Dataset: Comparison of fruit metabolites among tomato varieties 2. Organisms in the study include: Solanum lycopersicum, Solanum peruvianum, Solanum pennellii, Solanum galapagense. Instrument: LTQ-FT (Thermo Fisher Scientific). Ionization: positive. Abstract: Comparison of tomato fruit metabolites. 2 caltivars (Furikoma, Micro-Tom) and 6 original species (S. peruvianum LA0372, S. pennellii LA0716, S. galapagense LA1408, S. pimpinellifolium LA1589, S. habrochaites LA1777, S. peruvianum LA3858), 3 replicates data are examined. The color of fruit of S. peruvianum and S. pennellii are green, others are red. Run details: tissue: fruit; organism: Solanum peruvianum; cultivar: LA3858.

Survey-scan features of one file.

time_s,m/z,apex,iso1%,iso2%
293,821.412,9.6e3,-,-
295,311.001,4.8e4,-,-
298,377.042,1.3e4,-,-
298,267.948,8.2e3,-,-
300,1140.663,1.3e4,-,-
300,309.987,4.0e3,-,-
302,236.184,3.6e4,-,-
303,1125.693,8.3e3,-,-
303,307.991,5.0e3,-,-
307,376.040,4.7e4,-,-
307,269.949,1.1e4,-,-
312,1115.013,3.6e3,-,-
314,309.001,7.0e3,-,-
314,570.315,3.5e3,-,-
316,1101.694,6.0e4,-,-
316,810.433,3.1e4,-,-
316,1080.558,1.1e4,-,-
316,269.813,9.4e3,-,-
317,309.005,4.2e4,-,-
317,359.749,1.1e4,-,-
317,215.849,7.0e3,-,-
317,608.270,4.7e3,-,-
319,810.380,4.9e4,74,-
319,1114.554,1.6e4,-,-
319,553.923,6.9e3,-,-
323,376.034,7.6e3,-,-
324,1102.698,4.4e4,-,-
324,1115.062,1.5e4,-,-
324,553.253,9.0e3,-,-
324,1217.512,7.7e3,-,-
330,610.296,2.2e4,-,-
330,312.999,1.6e4,-,-
330,1115.566,1.3e4,-,-
330,359.751,1.3e4,-,-
330,611.278,1.2e4,-,-
330,818.394,1.1e4,-,-
330,579.271,8.5e3,-,-
330,810.346,8.4e3,-,-
330,1102.664,7.0e3,-,-
331,1361.768,1.0e4,-,-
